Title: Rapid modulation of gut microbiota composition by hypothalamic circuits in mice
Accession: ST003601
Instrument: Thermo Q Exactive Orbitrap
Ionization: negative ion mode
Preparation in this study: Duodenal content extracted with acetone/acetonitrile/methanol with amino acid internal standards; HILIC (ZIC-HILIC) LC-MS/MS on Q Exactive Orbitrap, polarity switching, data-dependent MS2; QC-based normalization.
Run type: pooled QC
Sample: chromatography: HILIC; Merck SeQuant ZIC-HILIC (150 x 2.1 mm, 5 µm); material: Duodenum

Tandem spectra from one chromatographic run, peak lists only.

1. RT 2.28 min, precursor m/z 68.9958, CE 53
(53.2160, 100)

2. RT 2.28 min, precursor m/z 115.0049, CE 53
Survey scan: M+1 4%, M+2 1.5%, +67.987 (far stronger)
(68.9959, 25),
(70.1225, 18),
(71.0140, 100),
(72.5030, 14),
(83.1151, 17),
(93.2929, 19),
(105.3215, 18),
(110.3421, 18)

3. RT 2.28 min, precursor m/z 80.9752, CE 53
(50.6635, 88),
(51.1942, 90),
(56.8132, 100)

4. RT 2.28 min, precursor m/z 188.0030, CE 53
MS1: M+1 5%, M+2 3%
(68.9870, 6),
(69.0610, 5),
(79.9577, 100),
(91.9891, 11),
(91.9942, 10),
(107.0388, 26),
(108.0468, 100),
(188.0032, 17)

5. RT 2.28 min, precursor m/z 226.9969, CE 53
(91.1106, 25),
(91.9933, 100),
(146.9539, 29),
(164.9816, 28)

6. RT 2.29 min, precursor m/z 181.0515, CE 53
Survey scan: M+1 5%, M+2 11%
(72.9933, 83),
(91.9908, 93),
(119.0518, 68),
(134.0390, 79),
(135.0464, 100),
(144.1838, 71),
(154.9760, 67),
(163.0423, 94)

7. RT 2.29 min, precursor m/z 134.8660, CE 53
(65.0146, 17),
(89.0252, 82),
(92.0263, 17),
(94.0370, 7),
(99.9269, 21),
(121.9807, 7),
(132.0376, 8),
(134.8669, 100)

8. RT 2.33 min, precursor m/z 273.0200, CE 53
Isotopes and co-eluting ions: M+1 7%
(68.9958, 100),
(89.0250, 24),
(112.9870, 16)

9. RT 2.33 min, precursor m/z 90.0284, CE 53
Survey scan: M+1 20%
(56.5712, 9),
(56.8306, 9),
(67.3779, 10),
(77.6726, 11),
(79.5739, 10),
(81.7034, 9),
(90.0284, 100)

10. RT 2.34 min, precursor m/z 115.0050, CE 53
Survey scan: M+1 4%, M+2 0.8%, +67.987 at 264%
(54.0568, 35),
(59.9271, 39),
(71.0140, 55),
(72.0175, 100),
(74.0252, 92),
(91.9613, 47),
(91.9903, 78)

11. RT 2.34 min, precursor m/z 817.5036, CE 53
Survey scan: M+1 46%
(69.8878, 8),
(78.9594, 100),
(91.9895, 33),
(173.1231, 10),
(195.8077, 9),
(279.2313, 14),
(360.9424, 11),
(452.2519, 12),
(589.4128, 11),
(817.5019, 90)

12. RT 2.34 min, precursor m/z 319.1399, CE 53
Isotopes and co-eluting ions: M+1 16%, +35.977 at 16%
(68.9962, 100),
(71.0143, 63),
(72.9938, 35),
(75.0092, 40),
(76.9986, 31),
(91.9912, 98),
(319.1406, 47)

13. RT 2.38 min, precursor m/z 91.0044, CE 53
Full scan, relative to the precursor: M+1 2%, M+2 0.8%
(50.2254, 85),
(73.3937, 73),
(75.0928, 90),
(79.1443, 100),
(79.9227, 84)

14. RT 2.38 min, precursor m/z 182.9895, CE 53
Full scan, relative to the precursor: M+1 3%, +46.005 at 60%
(68.9959, 100),
(112.9872, 27)

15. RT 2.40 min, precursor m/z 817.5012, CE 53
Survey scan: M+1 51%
(78.9595, 100),
(279.2335, 23),
(442.9462, 14),
(553.6404, 16),
(572.7689, 12),
(629.8289, 13),
(780.1445, 16),
(780.2702, 16),
(817.5012, 98)

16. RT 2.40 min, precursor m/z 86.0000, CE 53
(52.4496, 92),
(53.0250, 100),
(63.3455, 100)

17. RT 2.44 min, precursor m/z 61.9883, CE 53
(61.9883, 100)

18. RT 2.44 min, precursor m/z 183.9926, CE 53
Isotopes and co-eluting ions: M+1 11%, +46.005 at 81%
(68.9958, 100),
(69.9992, 54),
(91.9907, 4),
(112.9873, 10),
(113.9904, 21)

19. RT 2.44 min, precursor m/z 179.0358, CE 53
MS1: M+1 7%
(51.9791, 6),
(52.0695, 7),
(57.9757, 7),
(79.9577, 15),
(80.9655, 62),
(84.9911, 64),
(89.0404, 13),
(105.1435, 7),
(134.0388, 34),
(135.0466, 100),
(179.0362, 23)

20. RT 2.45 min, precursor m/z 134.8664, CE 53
(65.0144, 8),
(74.8832, 5),
(82.9843, 5),
(87.0091, 6),
(89.0250, 53),
(91.9918, 9),
(92.0265, 13),
(99.9267, 32),
(104.0185, 5),
(113.9229, 7),
(134.8667, 100)

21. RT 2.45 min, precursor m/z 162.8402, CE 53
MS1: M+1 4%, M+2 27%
(78.0851, 22),
(110.8945, 25),
(117.1263, 22),
(118.9949, 24),
(162.8408, 100)

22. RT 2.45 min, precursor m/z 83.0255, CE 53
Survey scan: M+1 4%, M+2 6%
(82.2058, 7),
(83.0255, 100)

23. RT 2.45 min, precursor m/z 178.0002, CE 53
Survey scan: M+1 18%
(57.9692, 4),
(61.9884, 100),
(91.9930, 5),
(101.1331, 4)

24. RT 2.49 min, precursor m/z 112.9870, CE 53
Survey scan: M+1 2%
(68.9958, 100),
(112.9872, 4)

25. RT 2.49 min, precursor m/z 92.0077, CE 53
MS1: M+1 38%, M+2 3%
(88.3814, 100)

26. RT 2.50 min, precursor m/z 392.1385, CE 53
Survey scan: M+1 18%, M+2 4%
(79.9576, 100),
(80.9657, 4),
(91.9886, 5),
(91.9942, 5),
(124.0085, 56),
(348.1504, 6)

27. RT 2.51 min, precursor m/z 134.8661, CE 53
(65.0146, 11),
(65.8879, 6),
(89.0250, 57),
(91.9907, 15),
(92.0261, 10),
(99.9266, 23),
(134.8669, 100)

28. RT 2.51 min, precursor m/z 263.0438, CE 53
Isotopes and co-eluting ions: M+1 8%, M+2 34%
(55.8955, 38),
(60.0753, 42),
(91.9926, 100),
(160.9978, 49)

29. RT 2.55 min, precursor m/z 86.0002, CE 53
(52.7379, 4),
(65.0507, 3),
(66.8794, 4),
(70.0133, 3),
(78.3086, 4),
(86.0001, 100)

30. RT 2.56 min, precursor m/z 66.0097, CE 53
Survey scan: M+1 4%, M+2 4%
(58.9702, 1),
(66.0098, 100)

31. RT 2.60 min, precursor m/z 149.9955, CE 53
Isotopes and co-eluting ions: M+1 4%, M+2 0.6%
(91.9889, 64),
(91.9951, 38),
(106.0062, 68),
(111.0097, 15),
(149.9959, 100)

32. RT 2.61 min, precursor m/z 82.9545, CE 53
(66.9593, 14),
(82.9547, 100)

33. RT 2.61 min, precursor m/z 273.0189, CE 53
(68.9958, 29),
(79.9577, 9),
(89.0250, 9),
(96.9611, 14),
(106.0437, 7),
(112.9871, 8),
(133.0309, 60),
(134.0387, 100),
(137.0257, 12),
(149.0620, 23),
(178.0282, 61),
(193.0515, 56)

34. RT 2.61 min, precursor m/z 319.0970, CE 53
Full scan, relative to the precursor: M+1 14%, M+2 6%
(58.0297, 18),
(84.0465, 45),
(91.9928, 78),
(102.0573, 54),
(128.0372, 36),
(190.0559, 27),
(319.0980, 100)

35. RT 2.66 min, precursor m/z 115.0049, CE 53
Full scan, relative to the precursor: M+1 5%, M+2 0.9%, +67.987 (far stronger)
(58.6647, 16),
(68.9959, 35),
(71.0140, 100),
(73.7121, 17),
(77.1610, 17),
(91.9908, 19),
(97.4101, 19),
(102.6444, 17),
(113.5013, 17)

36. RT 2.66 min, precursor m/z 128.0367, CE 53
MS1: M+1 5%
(55.0010, 4),
(66.2188, 5),
(68.7193, 4),
(91.9913, 9),
(116.3294, 5),
(128.0367, 100)

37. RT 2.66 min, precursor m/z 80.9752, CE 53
(51.8091, 92),
(67.2775, 97),
(71.1227, 100)

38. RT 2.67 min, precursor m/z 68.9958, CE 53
(51.6147, 85),
(51.8313, 83),
(56.8902, 97),
(60.5875, 100)

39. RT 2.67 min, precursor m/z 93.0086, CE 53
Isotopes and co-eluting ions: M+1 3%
(64.0070, 25),
(65.0148, 77),
(65.9990, 29),
(66.0104, 21),
(93.0102, 100)

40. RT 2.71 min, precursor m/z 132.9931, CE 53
(68.9958, 100),
(71.0143, 6),
(91.9915, 30),
(112.9874, 12)

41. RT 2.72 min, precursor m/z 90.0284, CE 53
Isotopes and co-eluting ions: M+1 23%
(56.1545, 11),
(90.0284, 100)

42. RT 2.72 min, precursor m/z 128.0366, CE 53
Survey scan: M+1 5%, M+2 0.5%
(50.6164, 8),
(65.8270, 8),
(84.9437, 100),
(91.9887, 18),
(91.9938, 18),
(95.2360, 10)

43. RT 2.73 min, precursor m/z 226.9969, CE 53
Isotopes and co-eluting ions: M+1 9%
(70.9924, 59),
(91.9889, 100),
(91.9939, 65),
(123.1080, 75)

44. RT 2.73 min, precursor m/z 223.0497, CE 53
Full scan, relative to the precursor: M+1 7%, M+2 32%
(50.9261, 38),
(58.0300, 62),
(80.9660, 82),
(82.1013, 36),
(87.9135, 42),
(97.9095, 40),
(101.0735, 100),
(108.9384, 37)

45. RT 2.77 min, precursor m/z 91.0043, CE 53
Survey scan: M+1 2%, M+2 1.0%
(86.9139, 100)

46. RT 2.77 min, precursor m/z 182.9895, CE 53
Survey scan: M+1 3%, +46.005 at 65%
(68.9959, 100),
(112.9871, 27)

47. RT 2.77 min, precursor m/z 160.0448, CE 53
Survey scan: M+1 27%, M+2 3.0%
(76.2077, 40),
(83.9028, 37),
(91.9888, 100),
(91.9947, 74),
(100.1790, 36)

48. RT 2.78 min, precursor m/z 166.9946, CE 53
(53.3400, 13),
(54.7309, 16),
(68.9958, 100),
(79.5814, 17),
(81.2013, 15),
(93.3148, 16),
(153.5227, 16)

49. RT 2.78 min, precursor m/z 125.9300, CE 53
(51.9540, 22),
(75.0680, 27),
(104.9324, 27),
(125.9307, 100)

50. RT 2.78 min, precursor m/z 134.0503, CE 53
(50.0394, 38),
(52.0818, 36),
(67.0768, 37),
(104.9278, 41),
(134.0497, 100)

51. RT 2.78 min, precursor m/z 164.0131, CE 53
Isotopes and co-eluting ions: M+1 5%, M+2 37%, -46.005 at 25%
(51.4325, 13),
(58.4861, 14),
(66.0099, 17),
(91.9921, 21),
(128.0369, 100)

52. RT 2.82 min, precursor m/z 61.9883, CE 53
(61.9883, 100)

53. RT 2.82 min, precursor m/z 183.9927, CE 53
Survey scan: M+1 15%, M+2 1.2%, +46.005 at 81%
(68.9959, 100),
(69.9993, 48),
(112.9871, 11),
(113.9904, 18)

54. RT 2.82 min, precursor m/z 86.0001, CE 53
(61.5714, 92),
(64.2606, 95),
(74.2260, 100),
(77.7971, 96),
(78.1072, 86),
(81.7293, 91)

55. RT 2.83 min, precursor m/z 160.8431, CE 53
(74.9226, 14),
(91.9904, 34),
(160.8430, 100)

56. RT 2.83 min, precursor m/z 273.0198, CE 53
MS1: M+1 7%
(68.9959, 100),
(89.0249, 32),
(91.9912, 24),
(97.1304, 5),
(107.9193, 5),
(112.9870, 21),
(133.0313, 18),
(134.0386, 30),
(149.0619, 8),
(178.0285, 20),
(193.0511, 15)

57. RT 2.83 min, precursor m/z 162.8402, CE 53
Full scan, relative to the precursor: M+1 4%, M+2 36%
(57.9810, 12),
(70.9479, 16),
(70.9516, 15),
(91.9921, 29),
(114.0303, 15),
(118.9936, 18),
(129.0668, 15),
(148.9064, 14),
(162.8405, 100)

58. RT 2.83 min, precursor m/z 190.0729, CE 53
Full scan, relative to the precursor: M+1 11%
(61.9884, 87),
(91.9932, 100),
(96.0112, 42),
(115.1344, 48),
(116.0975, 46),
(146.0474, 54),
(161.8776, 59)

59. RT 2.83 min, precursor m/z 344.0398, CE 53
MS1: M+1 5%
(68.9959, 100),
(91.9920, 10),
(112.9870, 14),
(160.0447, 14)

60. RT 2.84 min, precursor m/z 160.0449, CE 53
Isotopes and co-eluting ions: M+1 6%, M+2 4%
(51.9162, 82),
(75.0568, 100),
(77.9933, 96),
(87.0816, 86),
(99.9217, 96)

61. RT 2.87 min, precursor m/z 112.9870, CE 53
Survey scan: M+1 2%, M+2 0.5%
(68.9958, 100)

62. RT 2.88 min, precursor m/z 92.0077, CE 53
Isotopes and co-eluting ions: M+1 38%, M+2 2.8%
(50.8470, 98),
(51.9565, 100),
(53.6865, 97)

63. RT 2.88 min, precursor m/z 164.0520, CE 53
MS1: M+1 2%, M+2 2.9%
(65.0154, 28),
(66.0100, 43),
(76.9983, 35),
(128.0370, 100),
(137.8277, 43)

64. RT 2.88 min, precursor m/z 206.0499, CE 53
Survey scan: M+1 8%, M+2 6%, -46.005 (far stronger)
(83.0511, 16),
(91.9892, 21),
(160.0451, 100),
(161.8986, 17),
(190.1174, 17),
(195.0273, 18)

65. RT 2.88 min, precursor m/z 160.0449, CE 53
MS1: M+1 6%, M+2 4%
(60.4404, 76),
(84.3922, 100),
(88.8349, 80),
(94.7204, 80),
(99.5891, 77),
(103.1276, 67)

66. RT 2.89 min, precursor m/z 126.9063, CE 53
(59.0137, 1),
(82.9467, 26),
(91.9925, 2),
(94.9845, 1),
(126.9065, 100)

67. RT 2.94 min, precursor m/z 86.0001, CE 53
(56.0899, 3),
(71.5731, 4),
(86.0002, 100)

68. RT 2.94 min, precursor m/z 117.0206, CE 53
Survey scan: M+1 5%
(59.0137, 100),
(61.7310, 14),
(74.8059, 11),
(81.3886, 14),
(91.9886, 15)

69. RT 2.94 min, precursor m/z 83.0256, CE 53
(63.1712, 9),
(83.0256, 100)

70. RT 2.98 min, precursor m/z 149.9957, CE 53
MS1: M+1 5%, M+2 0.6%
(56.7159, 13),
(58.3319, 14),
(60.4686, 14),
(63.0690, 16),
(63.1745, 15),
(64.2665, 15),
(106.0059, 54),
(146.6959, 17),
(149.9958, 100)

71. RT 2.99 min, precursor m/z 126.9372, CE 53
(82.9465, 100)

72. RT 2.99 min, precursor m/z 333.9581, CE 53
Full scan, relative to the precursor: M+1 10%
(91.9884, 4),
(126.9064, 100)

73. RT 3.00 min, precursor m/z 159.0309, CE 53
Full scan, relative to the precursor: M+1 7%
(57.0345, 75),
(67.0662, 47),
(85.0309, 51),
(90.0297, 47),
(91.9902, 100),
(105.0489, 49),
(120.9504, 61),
(159.0314, 59)

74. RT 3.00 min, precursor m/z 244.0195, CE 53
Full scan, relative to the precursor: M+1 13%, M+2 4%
(65.0607, 11),
(91.9902, 23),
(99.9269, 45),
(118.0316, 41),
(132.0469, 24),
(134.0623, 18),
(147.0338, 42),
(160.0415, 26),
(162.0575, 100),
(206.0464, 37)
